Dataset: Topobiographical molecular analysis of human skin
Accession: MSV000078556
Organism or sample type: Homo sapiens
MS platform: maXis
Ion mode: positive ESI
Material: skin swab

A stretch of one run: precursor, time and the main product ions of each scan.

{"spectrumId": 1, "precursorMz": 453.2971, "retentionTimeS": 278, "mass": [245.131,451.222,451.270,417.236,131.976,295.116,237.098,339.088,372.201,399.236,297.184,416.262,438.284,153.025,155.107,288.127,420.235,96.995], "i": [100,98,85,76,73,71,63,63,63,63,61,61,61,59,59,59,59,56]}

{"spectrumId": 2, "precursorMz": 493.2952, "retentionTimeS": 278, "mass": [491.269,434.219,473.274,455.253,119.085,207.140,445.951,105.069,165.096,337.165,285.111,157.105,167.110,361.697,393.273,396.267,163.119,171.122], "i": [100,49,47,46,36,36,36,35,35,35,33,32,32,32,32,32,31,31]}

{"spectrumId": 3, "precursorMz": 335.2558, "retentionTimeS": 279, "mass": [149.058,333.317,151.007,106.920,244.226,253.104,173.123,295.125,211.097,122.925,165.093,277.214,333.211,188.099,211.177,249.068,266.083,316.287], "i": [100,79,76,74,74,74,66,66,63,61,61,61,61,58,58,58,58,58]}

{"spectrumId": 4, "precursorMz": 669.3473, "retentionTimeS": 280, "mass": [667.359,337.103,391.202,569.323,613.426,353.196,615.358,667.308,357.174,155.098,245.074,511.791,536.335,401.222,524.321,185.106,382.237,95.048], "i": [100,92,84,67,65,63,63,63,61,59,59,59,59,57,57,55,55,53]}

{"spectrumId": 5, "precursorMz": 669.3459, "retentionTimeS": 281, "mass": [169.100,353.192,669.339,667.371,95.051,295.220,147.080,227.144,167.107,152.074,133.099,154.083,603.324,615.355,129.069,479.284,609.246,185.133], "i": [100,95,95,81,75,66,63,59,56,54,53,51,51,51,47,47,47,44]}

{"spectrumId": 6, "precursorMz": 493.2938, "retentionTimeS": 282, "mass": [491.307,479.253,205.122,143.086,95.088,101.059,318.147,343.171,491.258,176.147,261.109,263.164,290.037,438.355,476.235,195.141,330.102,363.174], "i": [100,82,73,64,61,59,59,59,59,57,57,57,57,57,57,55,55,55]}

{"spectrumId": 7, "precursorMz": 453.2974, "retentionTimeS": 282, "mass": [227.129,209.118,451.268,129.068,263.163,189.093,437.240,249.207,355.733,210.093,312.123,381.188,135.114,207.116,327.229,113.083,157.998,143.109], "i": [100,60,44,42,38,36,35,33,32,31,30,29,27,27,27,26,26,25]}

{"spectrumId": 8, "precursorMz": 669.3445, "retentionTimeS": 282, "mass": [316.286,666.347,125.104,227.139,298.277,666.385,355.219,169.102,397.212,130.082,525.729,241.070,280.272,288.288,141.069,177.090,241.101,609.267], "i": [100,49,48,45,39,37,36,35,35,31,31,30,30,30,28,28,28,28]}

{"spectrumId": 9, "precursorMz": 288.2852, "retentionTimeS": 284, "mass": [227.201,106.086,228.204,269.212], "i": [100,44,15,4]}

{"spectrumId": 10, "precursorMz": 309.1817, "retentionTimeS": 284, "mass": [137.060,185.097,235.074,277.120,147.042,267.100,162.067,178.075,161.062,171.077,191.106,105.070,155.063,131.083,249.123,119.050,102.045,179.088], "i": [100,99,89,86,85,71,70,64,62,61,53,43,43,42,42,41,40,40]}

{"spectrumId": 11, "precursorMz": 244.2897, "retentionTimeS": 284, "mass": [113.060,184.061,155.070,200.927,172.060,174.051,221.151,125.057,133.097,198.141,215.096,161.132,181.159,213.016,129.070,132.051,137.134,191.094], "i": [100,61,59,57,50,50,50,48,48,46,46,43,43,43,41,41,41,41]}

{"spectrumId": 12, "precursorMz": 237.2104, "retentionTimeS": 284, "mass": [163.075,105.033,127.111,133.100,164.082,156.111,145.095,140.113,106.038,185.130,235.090,117.093,185.082,155.109,165.055,107.088,157.085,97.068], "i": [100,71,19,16,15,14,12,10,9,9,9,9,9,9,9,8,8,8]}

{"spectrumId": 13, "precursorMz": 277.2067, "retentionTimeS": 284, "mass": [149.025,209.154,167.102,121.100,275.145,111.048,151.107,167.047,181.124,223.109,240.108,106.070,157.102,171.141,107.088,145.126,214.097,221.124], "i": [100,95,81,70,65,60,60,60,60,60,60,58,58,58,56,56,56,56]}

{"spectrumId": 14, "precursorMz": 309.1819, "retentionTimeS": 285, "mass": [137.058,162.068,235.074,185.096,277.122,307.187,161.057,115.053,289.180,193.123,107.049,133.063,267.098,255.103,290.188,102.049,227.065,155.058], "i": [100,97,97,95,92,91,87,84,81,72,71,65,65,55,54,49,48,47]}

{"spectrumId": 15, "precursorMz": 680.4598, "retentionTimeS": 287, "mass": [365.137,337.106,366.140,261.106,245.156,457.237,227.130,338.114,367.139,261.157,645.341,306.121,320.699,376.722,678.357,372.719,677.389,442.385], "i": [100,52,30,18,11,11,10,10,9,9,9,8,8,8,8,8,8,8]}

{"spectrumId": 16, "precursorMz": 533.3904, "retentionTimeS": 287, "mass": [515.319,373.220,387.239,497.310,355.214,359.243,377.189,369.226,516.326,513.314,375.226,388.243,245.138,356.219,217.141,531.354,171.103,374.226], "i": [100,92,41,35,34,33,26,25,22,21,20,20,19,18,17,17,16,16]}

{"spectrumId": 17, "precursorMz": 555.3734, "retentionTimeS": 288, "mass": [245.139,539.353,123.079,369.266,553.325,535.328,521.343,227.126,503.321,541.298,387.238,144.094,537.265,211.149,261.151,369.231,538.230,125.093], "i": [100,99,88,74,64,58,54,52,49,48,42,38,38,36,36,36,36,35]}

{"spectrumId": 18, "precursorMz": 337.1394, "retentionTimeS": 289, "mass": [335.220,335.181,293.209,319.219,308.137,265.098,317.256,319.189,134.035,149.057,251.141,150.063,188.806,257.153,105.071,163.079,165.091,207.138], "i": [100,27,13,13,10,10,10,10,9,9,9,8,8,8,8,8,8,8]}

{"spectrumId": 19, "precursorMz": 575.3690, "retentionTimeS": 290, "mass": [227.128,401.215,557.297,337.106,539.280,387.200,213.110,338.107,369.190,261.110,383.208,540.286,109.064,335.214,539.369,388.206,521.271,558.294], "i": [100,79,67,64,61,59,52,44,37,32,28,27,22,22,21,20,19,19]}

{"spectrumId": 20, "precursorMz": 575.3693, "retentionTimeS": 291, "mass": [227.128,337.104,387.202,539.285,261.110,558.298,369.191,415.233,245.136,557.301,397.229,521.275,555.349,365.137,97.101,125.095,228.132,521.347], "i": [100,81,69,52,32,29,27,27,25,25,22,21,21,21,20,20,20,17]}

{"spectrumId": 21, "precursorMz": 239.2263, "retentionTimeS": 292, "mass": [163.076,105.034,211.204,221.191,203.177,164.076,109.101,106.035,151.110,95.086,117.091,226.128,237.206,176.063,197.104,223.115,97.103,119.089], "i": [100,49,46,12,11,10,8,7,7,7,6,6,6,5,5,5,5,5]}

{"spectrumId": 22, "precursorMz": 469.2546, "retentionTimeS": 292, "mass": [409.180,261.111,147.114,349.166,105.071,119.083,295.190,467.254,121.066,307.176,431.268,221.115,455.291,184.136,287.156,276.156,325.652,167.100], "i": [100,83,50,37,33,33,28,26,25,25,25,24,24,23,23,22,22,21]}

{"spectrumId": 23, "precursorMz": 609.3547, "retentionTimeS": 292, "mass": [267.156,607.315,227.125,187.110,245.144,337.105,304.285,365.132,388.243,446.250,339.220,120.093,157.070,595.294,255.047,133.102,281.167,341.222], "i": [100,90,71,67,67,66,62,62,62,60,59,55,50,50,48,47,47,47]}

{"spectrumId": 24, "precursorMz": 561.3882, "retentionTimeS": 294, "mass": [543.315,373.222,227.127,401.217,387.239,525.305,213.112,355.212,544.319,369.226,245.136,415.232,228.130,374.223,526.311,383.203,388.238,559.326], "i": [100,98,87,75,65,58,50,48,37,30,29,27,20,20,19,17,17,16]}

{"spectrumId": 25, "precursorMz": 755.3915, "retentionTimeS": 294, "mass": [195.119,105.071,167.086,753.431,131.079,181.099,335.155,154.075,155.082,253.151,93.069,169.096,187.108,411.236,752.397,177.053,515.225,249.125], "i": [100,95,82,72,70,69,64,61,61,58,57,54,54,54,52,49,48,45]}

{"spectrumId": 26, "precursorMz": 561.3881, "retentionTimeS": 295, "mass": [227.128,373.220,525.306,543.315,355.210,415.232,401.217,387.239,213.112,369.228,544.322,526.308,245.138,388.240,374.226,383.209,356.215,231.121], "i": [100,97,90,87,82,65,64,41,36,33,31,29,26,26,21,21,20,18]}

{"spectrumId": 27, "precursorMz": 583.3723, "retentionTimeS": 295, "mass": [581.292,580.353,581.330,139.109,343.182,387.201,545.305,303.123,327.146,398.685,222.056,179.107,479.336,141.088,163.109,417.143,423.228,580.302], "i": [100,57,46,42,36,29,29,28,28,28,27,26,26,26,26,26,26,26]}

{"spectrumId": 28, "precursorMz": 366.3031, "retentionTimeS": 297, "mass": [348.254,349.251,275.208,364.180,364.215,243.097,109.102,113.068,229.186,350.268,235.064,258.098,283.174,110.105,157.101,142.998,250.152,335.226], "i": [100,47,35,27,26,25,23,23,23,23,21,21,21,20,20,19,19,19]}

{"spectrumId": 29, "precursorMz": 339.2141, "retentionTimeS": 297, "mass": [337.104,163.074,337.197,211.095,339.212,337.232,319.187,337.166,115.049,241.104,278.148,307.196,317.049,287.186,320.076,107.087,110.105,135.084], "i": [100,12,10,8,8,8,6,6,6,5,5,5,5,5,5,5,4,4]}

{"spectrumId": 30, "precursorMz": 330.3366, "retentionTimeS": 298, "mass": [149.060,105.033,294.280,295.280,106.036,109.104,150.062,277.257,312.282,209.071,149.108,275.202,93.050,301.118,80.937,119.082,235.177,277.216], "i": [100,46,38,25,15,12,11,10,9,8,8,8,7,7,7,7,7,7]}
